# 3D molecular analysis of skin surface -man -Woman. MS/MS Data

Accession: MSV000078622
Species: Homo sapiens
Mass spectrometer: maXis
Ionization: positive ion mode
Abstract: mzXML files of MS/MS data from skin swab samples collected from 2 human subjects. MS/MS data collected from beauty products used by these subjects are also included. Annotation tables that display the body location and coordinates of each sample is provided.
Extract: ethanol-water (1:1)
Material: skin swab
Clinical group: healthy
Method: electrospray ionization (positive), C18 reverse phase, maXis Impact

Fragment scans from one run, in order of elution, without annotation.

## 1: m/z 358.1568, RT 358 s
Large at m/z 190.1770, 221.0950, 234.0993, 240.1484, 247.2410, 255.1665, 256.8030, 260.8755, 269.2458, 270.2566, 275.8672, 280.2408, 329.1747, 356.2097.

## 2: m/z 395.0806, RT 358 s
Large at m/z 129.0667, 131.0115, 142.9404, 182.0519, 276.2673, 277.1479, 296.2948, 300.9860, 333.1365, 354.2068, 357.1492, 377.3097, 393.2262, 393.2656.

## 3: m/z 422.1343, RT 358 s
Large at m/z 126.0573, 129.0961, 139.0440, 184.9904, 213.9689, 226.9507, 285.2434, 293.1453, 296.2927, 351.7019, 352.1237, 352.2022, 361.1469, 363.3352.

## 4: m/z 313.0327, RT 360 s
Large at m/z 91.0534, 106.0506, 193.9969, 210.8827, 231.0401, 247.0965, 255.2458, 261.7569, 280.2940, 285.1726, 293.2440, 310.2571, 311.1653.
Medium at m/z 132.0190.

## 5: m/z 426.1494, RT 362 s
Large at m/z 95.0847, 235.1295, 237.2458, 247.1465, 251.0379, 285.9494, 307.2643, 308.2640, 347.0965, 359.1299, 364.0607, 383.2508, 390.3190, 417.7233.

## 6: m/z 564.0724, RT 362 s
Large at m/z 124.0832, 183.1167, 212.1301, 229.8073, 239.1347, 295.1862, 355.1623, 401.0583, 494.3019, 545.6461, 554.4344, 561.3298, 561.8663, 561.9713.

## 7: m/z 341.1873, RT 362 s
Large at m/z 95.0885, 113.0587, 199.1388, 255.2394, 269.2732, 273.0943, 286.3130, 296.2964, 297.3029, 313.1697, 321.1187, 323.1725, 339.2158, 339.2517.

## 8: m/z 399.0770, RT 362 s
Large at m/z 136.9237, 177.1342, 296.2960, 319.1248, 354.9485, 355.1522, 357.1504.
Medium at m/z 154.9328, 166.0900, 225.0867, 279.1689, 283.1397, 298.2998, 360.1905.

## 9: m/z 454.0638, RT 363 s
Large at m/z 147.1126, 210.1176, 263.0816, 297.2276, 317.2081, 351.1310, 357.1492, 358.1465, 381.2006, 406.2001, 438.3284, 451.4747, 451.7877, 452.3716.

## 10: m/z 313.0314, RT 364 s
Large at m/z 119.0892, 142.9713, 155.0369, 156.9607, 169.2026, 207.1369, 217.1946, 247.2530, 267.7830, 277.0782, 279.2356, 303.2932.
Medium at m/z 218.1282, 311.1903.

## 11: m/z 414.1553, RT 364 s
Large at m/z 161.0912, 206.9479, 295.2659, 296.2623, 320.8870, 335.0168, 346.2036, 355.1548, 357.1444, 375.1363, 411.2575, 411.7699, 412.3258.
Medium at m/z 357.3183.

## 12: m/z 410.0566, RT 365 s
Large at m/z 132.1048, 141.1662, 183.0978, 251.1546, 256.0063, 306.2809, 337.6884, 348.9603, 366.3007, 371.0886, 389.1758, 399.7722, 407.3398, 408.3244.

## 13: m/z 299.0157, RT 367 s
Large at m/z 107.1066, 154.9402, 156.9457, 165.1271, 234.0748, 257.1059, 257.2457, 258.9440, 259.7965, 297.0216, 297.2343.
Medium at m/z 106.0875, 182.1243, 200.7850.

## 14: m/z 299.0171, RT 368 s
Large at m/z 112.1232, 118.9719, 139.1518, 169.1222, 205.0170, 215.0061, 227.0614, 227.1184, 245.1513, 257.2593, 279.2286, 283.2936, 296.2948, 297.2490.

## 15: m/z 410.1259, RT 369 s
Large at m/z 145.0320, 275.1237, 295.0869, 295.2681, 297.1518, 302.9845, 308.3005, 317.1262, 333.2342, 367.2213, 368.9905, 371.1555, 386.6670, 387.0193.

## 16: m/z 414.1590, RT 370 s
Large at m/z 133.0900, 142.0802, 143.0782, 184.8792, 276.8261, 281.2473, 295.2690, 330.9457, 355.1619, 357.6904, 360.6850, 372.1585, 396.1987, 396.3849.

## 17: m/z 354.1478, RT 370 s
Large at m/z 135.0046, 136.0100, 159.0240, 160.1352, 193.9994, 313.1807, 315.1941, 318.1724, 331.1883, 332.3011, 336.8803, 338.3420, 350.0648, 352.0933.

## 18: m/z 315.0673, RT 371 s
Large at m/z 102.0960, 135.0069, 149.0642, 158.9714, 167.0118, 213.1220, 226.2404, 239.0421, 243.1797, 255.1915, 257.1344, 267.1252, 313.1549, 313.2187.

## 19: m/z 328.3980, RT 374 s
Large at m/z 115.0562, 132.8214, 151.1463, 267.2682, 268.2767, 282.1556, 285.2820, 292.1064, 307.0889, 307.1656, 308.8945, 311.3090, 318.0551, 326.0439.

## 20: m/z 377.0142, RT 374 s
Large at m/z 297.2393, 298.2446.
Medium at m/z 123.1294, 135.0785, 138.0177, 152.9769, 205.0082, 267.3006, 297.1720, 298.1648, 320.8756, 350.1949, 356.2012, 375.3476.

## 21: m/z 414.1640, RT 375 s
Large at m/z 101.9492, 132.1045, 135.8892, 143.1590, 241.1944, 281.2518, 295.2605, 296.2561, 309.2810, 321.1430, 331.2170, 371.1611, 392.3062, 411.3395.

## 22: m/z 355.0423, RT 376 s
Large at m/z 85.9836, 99.1160, 107.0726, 143.0139, 160.1100, 187.0224, 196.0085, 224.2512, 257.2556, 275.2585, 277.2632, 278.9957, 296.2912, 338.3435.

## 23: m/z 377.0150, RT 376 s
Large at m/z 265.1318, 297.2412, 375.1242.
Medium at m/z 227.0732, 233.1499, 250.8957, 281.9413, 285.9019, 294.9055, 298.7343, 317.2075, 338.2660, 354.0825, 375.2552.

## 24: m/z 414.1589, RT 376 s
Large at m/z 107.0055, 107.0899, 109.1031, 131.1092, 132.1044, 150.1108, 153.0853, 270.1945, 282.2527, 293.8948, 309.2744, 358.0479, 361.1499, 411.3105.

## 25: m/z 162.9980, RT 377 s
Large at m/z 104.0518, 104.8511, 105.0357, 145.0153, 145.0766, 145.8336, 146.0851, 146.1679, 161.1078.
Medium at m/z 105.1386, 131.0729.

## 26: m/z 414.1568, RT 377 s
Large at m/z 132.0247, 132.1025, 133.1039, 137.0122, 150.1183, 203.2004, 222.0190, 231.0733, 266.0986, 272.9561, 279.2354, 320.1743, 359.7185, 364.1215.

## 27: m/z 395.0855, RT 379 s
Large at m/z 213.1427, 216.0667, 283.1161, 293.1892, 300.9131, 301.0063, 314.2243, 340.3227, 343.9557, 362.2819, 367.2113, 393.0718, 393.2016, 393.2336.

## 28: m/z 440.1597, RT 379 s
Large at m/z 97.0701, 123.0147, 131.0865, 154.9674, 209.0457, 252.1931, 363.2446, 371.1573, 375.4290, 399.1872, 401.1378, 437.1746, 437.3494, 438.2821.

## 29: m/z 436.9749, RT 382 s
Large at m/z 96.0944, 177.1099, 260.2135, 261.1099, 269.1848, 307.2531, 315.1624, 321.1970, 327.1807, 371.1602, 372.1586, 376.9575, 379.2134, 421.2324.

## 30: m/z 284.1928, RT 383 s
Large at m/z 91.0419, 142.1751, 150.1401, 175.1559, 193.9995, 201.1883, 216.1661, 266.2089, 282.3197.
Medium at m/z 139.1119.

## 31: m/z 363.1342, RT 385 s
Large at m/z 104.9998, 133.0877, 195.0347, 258.2462, 273.2783, 277.2204, 295.1792, 322.2535, 343.7233, 346.1849, 361.1389, 361.2259.

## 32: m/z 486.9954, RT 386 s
Large at m/z 155.0987, 177.1144, 199.1331, 221.1421, 241.0896, 331.2106, 401.1648, 425.1844, 427.3730, 445.1876, 463.2673, 484.1901, 484.3000, 485.2812.

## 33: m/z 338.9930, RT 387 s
Large at m/z 111.8621, 142.9436, 156.0295, 207.2141, 221.0889, 232.1696, 245.9184, 251.0757, 270.7773, 271.1278, 300.1231, 301.1440, 337.1068, 337.1333.

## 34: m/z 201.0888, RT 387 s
Large at m/z 112.9571, 120.0684, 120.1294, 128.9581, 130.0111, 156.0742, 157.0703, 158.9689, 159.1366, 167.0479, 170.0837, 179.1101, 182.9604, 199.0910.

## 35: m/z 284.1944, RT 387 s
Large at m/z 115.1354, 129.0530, 153.1618, 168.9929, 185.9632, 223.2393, 235.1111, 237.2273, 257.1345, 265.1418, 282.1359, 282.2696.
Medium at m/z 183.9415.

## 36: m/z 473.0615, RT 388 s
Large at m/z 124.0809, 177.1139, 186.1288, 238.9715, 243.1426, 249.7216, 269.1523, 283.8097, 302.2125, 370.3450, 390.1340, 407.1388, 431.1704, 470.7718.

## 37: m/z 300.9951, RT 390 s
Large at m/z 133.0991, 172.0696, 177.8551, 184.9576, 201.0048, 201.0612, 208.7896, 216.9860, 219.2167, 236.1006, 240.9937, 257.2556, 258.2528, 260.9233.

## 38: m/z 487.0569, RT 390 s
Large at m/z 133.0894, 166.0890, 239.1484, 257.2432, 319.2844, 325.3042, 353.1956, 383.1958, 407.3401, 408.3456, 442.1943, 450.7766, 468.0121, 485.2917.

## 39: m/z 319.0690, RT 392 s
Large at m/z 229.9612, 272.9427, 273.2255, 273.8443, 277.0049, 279.2185, 316.2266, 316.6655, 317.2111.
Medium at m/z 238.2705.

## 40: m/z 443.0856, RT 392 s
Large at m/z 441.2639.
Medium at m/z 146.0956, 147.0979, 245.2259, 324.1387, 324.2642, 333.0941, 372.9882, 374.9932, 392.7166, 393.0716, 398.3127, 408.2515, 419.2374.

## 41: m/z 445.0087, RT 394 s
Large at m/z 102.0718, 147.0979, 156.1039, 166.0949, 218.1513, 220.9762, 241.1419, 241.9925, 259.2351, 276.1609, 333.1031, 395.2801, 442.2672, 443.1977.

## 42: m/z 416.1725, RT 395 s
Large at m/z 283.2613.
Medium at m/z 207.1709, 262.8748, 284.2635, 287.1448, 297.2738, 297.2965, 322.9680, 334.1463, 335.1951, 350.8470, 351.1601, 371.1684, 413.2484.

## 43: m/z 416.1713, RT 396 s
Large at m/z 92.9082, 103.0573, 115.0882, 130.0495, 223.8460, 273.1629, 283.2633, 284.2663, 324.9524, 373.1532, 381.3357, 384.1857, 414.2449, 414.3495.

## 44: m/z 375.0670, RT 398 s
Large at m/z 121.0778, 177.1075, 198.9589, 223.9950, 229.7409, 263.2331, 279.8106, 286.9730, 317.2713, 337.9330, 347.7081, 356.3366, 359.2917, 373.1495.

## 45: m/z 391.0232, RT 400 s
Large at m/z 167.0555, 170.8630, 248.9891, 254.9594, 311.2526, 312.2561, 330.2617, 331.1700, 331.2188, 372.2735, 389.2329.
Medium at m/z 186.9412, 301.0717, 345.1745.

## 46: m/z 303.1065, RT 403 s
Large at m/z 115.0371, 123.1184, 211.2112, 230.8675, 259.0142, 262.8943, 269.2239, 273.2585, 285.2496, 286.2454, 289.7441, 301.1271, 301.1858, 301.2100.

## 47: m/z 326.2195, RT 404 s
Large at m/z 97.1036, 145.9008, 159.0341, 186.2183, 187.1182, 206.1954, 229.9130, 269.2076, 285.2853, 290.0762, 292.2426, 295.2269, 317.0942, 323.9525.

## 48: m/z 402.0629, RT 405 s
Large at m/z 124.0808, 133.0854, 233.0740, 241.1637, 243.1495, 270.2535, 320.9544, 341.9103, 363.2028, 386.3030, 399.3032, 399.3288, 399.7479, 400.3109.

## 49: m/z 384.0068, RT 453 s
Large at m/z 177.1128, 209.0513, 272.0670, 273.0676, 281.1071, 299.1859, 314.9997, 325.2036, 338.3611, 345.2128, 349.8414, 368.3908, 381.3126, 382.3119.

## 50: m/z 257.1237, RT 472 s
Large at m/z 131.1137, 135.1178, 139.1140, 140.1510, 158.0517, 159.1375, 187.1683, 201.1796, 213.1336, 220.2076, 228.1900, 229.2162, 234.0774, 239.8178.

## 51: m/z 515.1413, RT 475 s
Large at m/z 133.0898, 134.0950, 168.1090, 221.1404, 222.9135, 225.0236, 339.2877, 341.7996, 344.2469, 385.4738, 444.8048, 511.7159, 512.5645, 513.4324.

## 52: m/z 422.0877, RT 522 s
Large at m/z 124.0806, 135.0783, 162.1381, 219.1927, 243.1513, 268.9753, 270.9797, 347.8077, 365.2605, 382.1596, 400.2366, 419.1631, 419.7949, 420.3945.

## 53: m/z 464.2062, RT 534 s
Large at m/z 255.2701, 447.4029, 448.4051.
Medium at m/z 117.0927, 141.1673, 151.0948, 197.2294, 253.2331, 255.3179, 287.9270, 313.3118, 314.3127, 370.0183, 449.4129.

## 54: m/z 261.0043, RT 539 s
Large at m/z 155.0288, 225.0530, 259.0743, 259.0787, 259.1160, 259.1512.

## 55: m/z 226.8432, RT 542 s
Large at m/z 144.0626, 153.0554, 155.9768, 158.8380, 158.9651, 184.9843, 186.1119, 197.1102, 215.8497.
Medium at m/z 146.1650.

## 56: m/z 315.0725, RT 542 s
Large at m/z 129.0165, 158.9835, 171.1099, 202.2222, 205.0022, 212.2540, 218.0686, 245.1101, 306.7641, 312.3381, 313.2056, 313.2672, 315.0703.
Medium at m/z 312.1447.

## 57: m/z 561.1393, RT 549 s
Large at m/z 286.9619, 288.9171, 294.9387, 325.2960, 424.8860, 430.9290, 465.2207, 471.9192, 492.2622, 558.2763, 558.9066, 559.2501, 559.3422, 559.3793.

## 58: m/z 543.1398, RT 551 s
Large at m/z 270.9784, 271.9841, 366.4516, 541.3298.
Medium at m/z 120.9440, 127.0395, 135.0143, 268.9587, 283.2659, 328.9927, 338.9599, 479.1667, 522.0257, 540.3245.

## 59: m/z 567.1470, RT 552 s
Large at m/z 158.9639, 226.9516, 362.9250, 430.9153.
Medium at m/z 156.9949, 207.7896, 311.0977, 331.2707, 355.2734, 432.8690, 526.9322, 530.8838, 563.8500, 565.2059.

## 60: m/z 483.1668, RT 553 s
Large at m/z 259.0712, 270.9894, 288.9175, 407.4629, 421.9258, 434.4564, 441.3149, 442.3147, 480.2479, 480.7442, 481.2623, 481.3213.
Medium at m/z 399.1980, 440.3539.

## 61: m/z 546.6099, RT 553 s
Large at m/z 135.0066, 270.9717, 271.9777, 275.1097, 400.9135, 434.2573, 476.8913, 481.2499, 484.6670, 501.8593, 526.4183, 543.3815, 543.4338, 544.8497.

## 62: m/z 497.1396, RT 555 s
Large at m/z 226.9528.
Medium at m/z 163.1177, 226.9879, 277.8231, 295.9379, 315.1334, 323.9912, 362.9244, 433.0515, 469.8298, 488.8910, 493.6679, 495.1016, 495.2369.

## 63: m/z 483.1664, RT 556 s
Large at m/z 129.9880, 188.1046, 226.9496, 280.8864, 339.1590, 352.8884, 356.0281, 409.1479, 415.7923, 480.2567, 480.3309, 480.8306, 481.2613, 481.3782.

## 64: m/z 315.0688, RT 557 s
Large at m/z 165.1649, 169.8964, 202.0270, 205.8436, 205.9292, 227.1777, 234.7535, 235.7821, 245.2347, 249.1143, 311.0627, 313.1158, 313.1581, 313.2040.

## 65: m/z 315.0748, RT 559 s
Large at m/z 167.8689, 234.1196, 245.0971, 249.0608, 266.8741, 312.0039, 313.2074.
Medium at m/z 187.1721, 271.2907.

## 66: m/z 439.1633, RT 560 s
Large at m/z 386.0166, 437.2335.
Medium at m/z 125.1246, 178.2132, 186.9109, 188.9953, 244.8111, 300.0878, 312.9961, 352.7051, 391.1674, 436.2543, 436.3083, 437.3949.

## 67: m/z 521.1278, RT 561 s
Large at m/z 231.0846, 241.1043, 252.8754, 269.3081, 271.2645, 283.3195, 314.9989, 337.1644, 388.8558, 440.8592, 485.7978, 499.3079, 501.2708, 518.7753.

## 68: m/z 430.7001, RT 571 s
Large at m/z 226.9528.
Medium at m/z 158.9648, 176.9536, 209.2294, 227.9631, 286.1101, 294.9308, 312.9435, 362.0121, 362.2053, 362.9231, 397.2404, 428.7306, 429.1782.

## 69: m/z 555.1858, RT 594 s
Large at m/z 85.0726, 164.9861, 178.9953, 265.9779, 268.9689, 289.1715, 297.3400, 348.0232, 352.8986, 367.6531, 420.8868, 513.5269, 551.6387, 552.6508.

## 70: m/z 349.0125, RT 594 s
Large at m/z 107.0116, 142.1227, 160.1324, 212.0078, 218.1658, 262.2103, 318.6584, 325.2894, 344.7195, 344.8563, 347.1489.
Medium at m/z 319.1702.

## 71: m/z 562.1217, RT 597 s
Large at m/z 135.0020, 216.9212, 294.8777, 294.9460, 317.0121, 326.3058, 362.9214, 388.8566, 426.9771, 430.9163, 559.4264, 560.3338, 560.3702, 560.4073.

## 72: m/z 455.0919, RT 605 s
Large at m/z 155.0338, 158.9760, 180.9921, 183.0622, 216.9211, 296.7634, 318.9424, 319.9774, 320.9785, 402.2136, 429.2827, 452.4968, 453.1986, 453.3092.
